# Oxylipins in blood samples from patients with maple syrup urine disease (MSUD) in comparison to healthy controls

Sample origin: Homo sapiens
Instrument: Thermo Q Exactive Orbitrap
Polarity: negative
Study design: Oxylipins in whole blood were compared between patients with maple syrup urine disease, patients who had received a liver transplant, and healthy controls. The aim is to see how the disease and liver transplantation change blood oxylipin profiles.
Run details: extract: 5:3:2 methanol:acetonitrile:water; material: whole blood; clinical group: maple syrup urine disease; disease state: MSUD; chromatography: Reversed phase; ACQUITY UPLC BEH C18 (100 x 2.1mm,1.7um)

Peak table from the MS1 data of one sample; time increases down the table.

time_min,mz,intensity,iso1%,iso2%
0.92,199.001,9.9e4,-,-
0.92,232.893,9.5e4,-,-
0.92,226.949,9.3e4,-,-
0.92,126.018,9.1e4,-,-
0.92,123.038,8.6e4,-,-
0.92,323.029,8.4e4,-,-
0.92,339.010,7.8e4,-,-
0.93,427.026,3.2e5,-,-
0.93,313.066,3.1e5,-,-
0.93,146.035,2.6e5,-,-
0.93,163.039,2.5e5,-,-
0.93,151.061,2.3e5,-,-
0.93,362.051,2.3e5,-,-
0.93,154.918,2.2e5,-,-
0.93,401.954,2.0e5,-,-
0.93,742.069,1.6e5,-,-
0.93,463.955,1.5e5,-,-
0.93,239.009,1.5e5,-,-
0.93,482.974,1.4e5,-,-
0.93,195.088,1.3e5,-,-
0.93,380.016,1.2e5,-,-
0.93,189.863,1.2e5,-,-
0.93,406.995,1.1e5,-,-
0.93,118.930,1.1e5,-,-
0.93,353.840,1.1e5,-,-
0.93,347.061,1.1e5,-,-
0.93,144.869,1.1e5,-,-
0.93,344.017,1.0e5,-,-
0.93,158.071,8.3e4,-,-
0.93,111.019,5.3e5,-,-
0.93,384.996,5.3e5,-,-
0.93,275.018,4.1e5,-,-
0.93,604.070,2.1e5,-,-
0.93,211.001,1.9e5,-,-
0.93,195.113,1.8e5,-,-
0.93,245.104,1.6e5,-,-
0.93,371.002,1.5e5,-,-
0.93,406.165,1.3e5,-,-
0.93,612.999,1.2e5,-,-
0.93,264.967,1.1e5,-,-
0.93,384.912,9.4e4,-,-
0.94,137.034,4.8e5,-,-
0.94,147.067,4.4e5,-,-
0.94,177.077,3.5e5,-,-
0.94,149.046,3.4e5,-,-
0.94,217.065,3.1e5,-,-
0.94,138.030,2.3e5,-,-
0.94,129.029,2.2e5,-,-
0.94,186.078,2.0e5,-,-
0.94,263.140,2.0e5,-,-
0.94,202.073,1.9e5,-,-
0.94,205.072,1.9e5,-,-
0.94,467.000,1.7e5,-,-
0.94,230.104,1.4e5,-,-
0.94,588.075,1.3e5,-,-
0.94,190.061,1.3e5,-,-
0.94,107.037,1.2e5,-,-
0.94,232.084,1.1e5,-,-
0.94,263.115,1.0e5,-,-
0.94,218.069,9.3e4,-,-
0.94,335.048,8.2e4,-,-
0.94,131.035,5.7e5,-,-
0.94,175.062,5.3e5,-,-
0.94,166.061,5.2e5,-,-
0.94,108.019,5.0e5,-,-
0.94,118.040,4.9e5,-,-
0.94,151.050,4.9e5,-,-
0.94,113.034,4.7e5,-,-
0.94,139.050,4.4e5,-,-
0.94,152.045,4.3e5,-,-
0.94,164.046,4.2e5,-,-
0.94,189.077,3.6e5,-,-
0.94,133.051,3.5e5,-,-
0.94,133.039,3.4e5,-,-
0.94,119.024,3.4e5,-,-
0.94,160.051,3.1e5,-,-
0.94,157.051,3.1e5,-,-
0.94,178.061,3.0e5,-,-
0.94,114.018,2.8e5,-,-
0.94,116.024,2.8e5,-,-
0.94,123.019,2.6e5,-,-
0.94,174.066,2.3e5,-,-
0.94,165.077,2.1e5,-,-
0.94,134.071,2.1e5,-,-
0.94,201.077,2.0e5,-,-
0.94,150.030,2.0e5,-,-
0.94,216.089,1.8e5,-,-
0.94,190.073,1.5e5,-,-
0.94,176.046,1.3e5,-,-
0.94,194.056,1.3e5,-,-
0.94,168.040,1.2e5,-,-
0.94,228.089,1.1e5,-,-
0.94,176.022,9.4e4,-,-
0.94,249.099,8.6e4,-,-
0.95,308.978,4.5e5,-,-
0.95,245.129,2.8e5,-,-
0.95,141.029,2.2e5,-,-
0.95,207.088,1.8e5,-,-
0.95,216.919,1.8e5,-,-
0.95,281.107,1.5e5,-,-
0.95,594.877,1.2e5,-,-
0.95,212.060,1.2e5,-,-
0.95,156.056,1.1e5,-,-
0.95,153.029,9.5e4,-,-
0.95,115.029,7.0e4,-,-
0.95,171.067,3.3e5,-,-
0.95,291.135,1.1e5,-,-
0.95,260.115,8.6e4,-,-
0.95,104.024,8.3e4,-,-
0.96,162.066,5.3e5,-,-
0.96,184.985,4.5e5,-,-
0.96,166.923,1.3e5,-,-
0.96,204.089,1.2e5,-,-
0.96,176.038,1.2e5,-,-
0.96,264.937,1.1e5,-,-
0.96,264.966,1.1e5,-,-
0.96,223.120,9.1e4,-,-
0.96,165.085,8.6e4,-,-
0.96,254.115,8.4e4,-,-
0.96,159.102,7.8e4,-,-
0.96,338.967,6.5e4,-,-
0.96,164.926,3.9e5,-,-
0.96,196.894,1.4e5,-,-
0.96,218.093,1.4e5,-,-
0.96,154.897,1.3e5,-,-
0.96,188.865,1.1e5,-,-
0.96,327.935,9.1e4,-,-
0.96,161.071,8.5e4,-,-
0.97,158.977,4.5e5,-,-
0.97,105.044,2.3e5,-,-
0.97,129.065,2.0e5,-,-
0.97,371.158,1.6e5,-,-
0.97,102.955,1.2e5,-,-
0.97,184.072,1.2e5,-,-
0.97,162.077,1.2e5,-,-
0.97,132.065,1.1e5,-,-
0.97,242.114,9.7e4,-,-
0.97,215.103,9.5e4,-,-
0.97,180.930,9.0e4,-,-
0.97,389.050,7.4e4,-,-
0.98,128.958,2.0e5,-,-
0.98,361.104,1.1e5,-,-
0.98,180.920,8.2e4,-,-
0.98,160.975,7.8e4,-,-
0.98,148.949,1.4e5,-,-
0.98,317.114,1.0e5,-,-
0.98,164.947,8.2e4,-,-
0.99,164.956,3.0e5,-,-
0.99,261.124,1.2e5,-,-
0.99,480.797,1.1e5,-,-
0.99,411.926,1.1e5,-,-
0.99,369.022,5.2e5,-,-
0.99,488.171,2.2e5,-,-
0.99,226.927,1.4e5,-,-
0.99,172.097,1.2e5,-,-
0.99,180.912,1.1e5,-,-
1.00,285.990,3.6e5,-,-
1.00,354.132,1.9e5,-,-
1.00,376.152,1.6e5,-,-
1.00,213.124,1.1e5,-,-
1.00,547.957,1.1e5,-,-
1.00,234.125,1.0e5,-,-
1.00,524.939,1.0e5,-,-
1.00,428.027,7.4e4,-,-
1.00,404.150,3.5e5,-,-
1.00,781.276,1.6e5,-,-
1.00,154.050,1.3e5,-,-
1.00,175.072,1.2e5,-,-
1.00,255.979,9.6e4,-,-
1.00,242.943,9.1e4,-,-
1.01,204.027,2.1e5,-,-
1.01,515.146,2.1e5,-,-
1.01,242.104,1.9e5,-,-
1.01,302.005,1.8e5,-,-
1.01,206.043,1.7e5,-,-
1.01,266.007,1.6e5,-,-
1.01,198.040,1.6e5,-,-
1.01,242.001,1.4e5,-,-
1.01,284.125,1.4e5,-,-
1.01,209.104,1.4e5,-,-
1.01,294.060,1.3e5,-,-
1.01,272.015,1.3e5,-,-
1.01,301.995,1.2e5,-,-
1.01,140.082,1.1e5,-,-
1.01,415.841,8.3e4,-,-
1.01,180.066,6.1e5,-,-
1.01,184.061,2.8e5,-,-
1.01,240.004,2.8e5,-,-
1.01,445.006,1.9e5,-,-
1.01,312.004,1.6e5,-,-
1.01,218.022,1.5e5,-,-
1.01,280.023,1.5e5,-,-
1.01,155.034,1.3e5,-,-
1.01,788.224,1.3e5,-,-
1.01,209.093,9.5e4,-,-
1.01,223.072,8.8e4,-,-
1.01,256.083,8.4e4,-,-
1.02,142.050,5.1e5,-,-
1.02,148.043,3.0e5,-,-
1.02,111.044,1.7e5,-,-
1.02,248.013,1.6e5,-,-
1.02,258.042,1.6e5,-,-
1.02,149.027,1.3e5,-,-
1.02,139.061,9.9e4,-,-
1.02,103.013,8.1e4,-,-
1.03,240.051,3.4e5,-,-
1.03,439.129,2.2e5,-,-
1.03,261.136,1.5e5,-,-
1.03,271.166,1.3e5,-,-
1.03,158.081,4.5e5,-,-
1.03,322.091,2.4e5,-,-
1.03,152.071,1.9e5,-,-
1.03,442.017,1.5e5,-,-
1.03,238.120,1.1e5,-,-
1.03,140.034,9.4e4,-,-
1.03,310.013,9.4e4,-,-
1.03,196.061,9.3e4,-,-
1.04,763.369,2.3e5,92,-
1.04,368.148,2.3e5,-,-
1.04,199.108,1.4e5,-,-
1.04,137.054,7.4e4,-,-
1.04,288.031,2.0e5,-,-
1.04,330.100,1.9e5,-,-
1.04,245.043,1.8e5,-,-
1.04,210.077,1.7e5,-,-
1.04,692.305,1.6e5,-,-
1.04,346.080,1.5e5,-,-
1.04,171.011,1.4e5,-,-
1.04,122.023,1.3e5,-,-
1.04,298.985,1.2e5,-,-
1.04,416.150,1.2e5,-,-
1.04,175.072,1.1e5,-,-
1.05,664.193,2.8e5,-,-
1.05,301.949,2.7e5,-,-
1.05,236.985,2.2e5,-,-
1.05,152.082,1.8e5,-,-
1.05,293.065,1.5e5,-,-
1.05,231.088,1.4e5,-,-
1.05,192.985,1.3e5,-,-
1.05,232.120,1.3e5,-,-
1.05,191.082,9.8e4,-,-
1.05,577.219,8.8e4,-,-
1.05,190.987,4.0e5,-,-
1.05,292.036,3.5e5,-,-
1.05,375.151,3.5e5,-,-
1.05,338.042,2.8e5,-,-
1.05,185.030,2.8e5,-,-
1.05,410.099,2.7e5,-,-
1.05,213.088,2.6e5,-,-
1.05,170.081,2.6e5,-,-
1.05,209.949,2.6e5,-,-
1.05,484.040,2.5e5,-,-
1.05,309.043,2.3e5,-,-
1.05,676.963,2.2e5,-,-
1.05,487.085,2.1e5,-,-
1.05,297.119,1.8e5,-,-
1.05,355.065,1.8e5,-,-
1.05,301.141,1.7e5,-,-
1.05,294.146,1.7e5,-,-
1.05,247.093,1.7e5,-,-
1.05,371.043,1.7e5,-,-
1.05,252.979,1.7e5,-,-
1.05,497.045,1.6e5,-,-
1.05,151.070,1.6e5,-,-
1.05,204.114,1.5e5,-,-
1.05,286.141,1.5e5,-,-
1.05,609.954,1.4e5,-,-
1.05,193.097,1.4e5,-,-
1.05,154.974,1.3e5,-,-
1.05,328.013,1.2e5,-,-
1.05,176.017,1.1e5,-,-
1.05,429.236,1.0e5,-,-
1.05,148.963,9.4e4,-,-
1.05,268.130,8.7e4,-,-
1.05,118.931,8.1e4,-,-
1.06,303.094,3.8e5,-,-
1.06,126.935,3.0e5,-,-
1.06,243.104,2.7e5,-,-
1.06,409.102,1.6e5,-,-
1.06,315.060,1.6e5,-,-
1.06,198.078,1.2e5,-,-
1.06,231.099,9.0e4,-,-
1.06,208.952,2.2e5,-,-
1.06,690.322,1.5e5,-,-
1.06,387.059,1.2e5,-,-
1.06,249.136,9.7e4,-,-
1.07,435.927,4.7e5,-,-
1.07,235.119,4.1e5,-,-
1.07,291.039,3.0e5,-,-
1.07,135.030,2.7e5,-,-
1.07,252.988,2.7e5,-,-
1.07,515.145,1.9e5,-,-
1.07,240.099,1.2e5,-,-
1.07,177.010,5.6e5,-,-
1.07,243.171,5.2e5,-,-
1.07,337.978,4.5e5,-,-
1.07,201.016,3.5e5,-,-
1.07,109.028,2.4e5,-,-
1.07,254.115,2.2e5,-,-
1.07,256.130,2.2e5,-,-
1.07,128.932,2.1e5,-,-
1.07,397.144,1.9e5,-,-
1.07,606.188,1.8e5,-,-
1.07,202.098,1.8e5,-,-
1.07,363.098,1.7e5,-,-
1.07,325.088,1.5e5,-,-
1.07,122.071,9.8e4,-,-
1.08,231.036,4.4e5,-,-
1.08,175.988,2.8e5,-,-
1.08,153.039,1.4e5,-,-
1.08,264.937,1.1e5,-,-
1.08,165.018,1.1e5,-,-
1.08,204.981,5.6e5,-,-
1.08,188.092,4.9e5,-,-
1.08,219.978,3.7e5,-,-
1.08,384.143,3.0e5,-,-
1.08,156.066,2.4e5,-,-
1.08,734.859,1.7e5,-,-
1.08,223.046,1.5e5,-,-
1.08,135.066,1.5e5,-,-
1.08,128.070,1.4e5,-,-
1.08,108.055,1.3e5,-,-
1.08,176.046,1.0e5,-,-
1.08,242.115,9.9e4,-,-
1.08,384.912,9.2e4,-,-
1.09,345.109,3.4e5,-,-
1.09,589.263,2.7e5,-,-
1.09,137.023,2.7e5,-,-
1.09,315.001,1.3e5,-,-
1.09,464.171,1.2e5,-,-
1.09,399.117,1.1e5,-,-
1.09,696.220,1.1e5,-,-
1.09,393.131,9.2e4,-,-
1.09,132.065,8.5e4,-,-
1.10,420.145,4.3e5,-,-
1.10,139.039,1.9e5,-,-
1.10,121.059,1.1e5,-,-
1.10,426.190,4.2e5,-,-
1.10,534.213,2.8e5,-,-
1.10,375.120,2.7e5,-,-
1.10,136.039,1.7e5,-,-
1.10,132.945,9.4e4,-,-
1.11,277.156,3.1e5,-,-
1.11,151.039,1.9e5,-,-
1.11,306.056,1.2e5,-,-
1.11,204.088,9.6e4,-,-
1.11,474.192,8.8e4,-,-
1.11,149.054,8.5e4,-,-
1.11,795.292,3.0e5,37,-
1.11,135.030,1.9e5,-,-
1.11,161.071,1.1e5,-,-
1.11,302.052,9.0e4,-,-
1.11,243.125,8.5e4,-,-
1.11,402.995,7.3e4,-,-
1.12,384.251,4.6e5,-,-
1.12,374.222,3.5e5,-,-
1.12,482.158,1.5e5,-,-
1.12,208.983,1.4e5,-,-
1.12,594.877,7.9e4,-,-
1.12,259.120,1.0e5,-,-
1.12,508.197,9.8e4,-,-
1.12,168.066,9.7e4,-,-
1.12,214.073,8.2e4,-,-
1.13,216.089,1.1e5,-,-
1.13,228.089,7.3e4,-,-
1.13,242.104,6.0e4,-,-
1.13,129.050,5.2e5,-,-
1.13,269.101,3.7e5,-,-
1.13,129.048,2.2e5,-,-
1.13,227.032,1.2e5,-,-
1.13,331.071,1.2e5,-,-
1.13,225.088,1.0e5,-,-
1.13,129.045,9.8e4,-,-
1.13,156.056,8.2e4,-,-
1.13,204.077,8.0e4,-,-
1.14,131.059,5.6e5,-,-
1.14,281.101,5.6e5,-,-
1.14,249.014,3.5e5,-,-
1.14,129.061,2.6e5,-,-
1.14,189.011,2.0e5,-,-
1.14,343.071,1.4e5,-,-
1.14,227.013,1.4e5,-,-
1.14,297.075,1.3e5,-,-
1.14,129.094,1.2e5,-,-
1.14,129.046,1.2e5,-,-
1.14,303.040,1.2e5,-,-
1.14,496.041,1.1e5,-,-
1.14,129.015,1.1e5,-,-
1.14,195.088,9.1e4,-,-
1.14,173.046,9.0e4,-,-
1.14,149.034,8.2e4,-,-
1.14,368.148,1.6e5,-,-
1.14,525.236,1.5e5,-,-
1.14,579.027,1.4e5,-,-
1.14,248.985,1.3e5,-,-
1.14,678.209,1.2e5,-,-
1.14,244.120,1.1e5,-,-
1.14,245.104,1.0e5,-,-
1.14,198.046,1.0e5,-,-
1.14,202.988,1.0e5,-,-
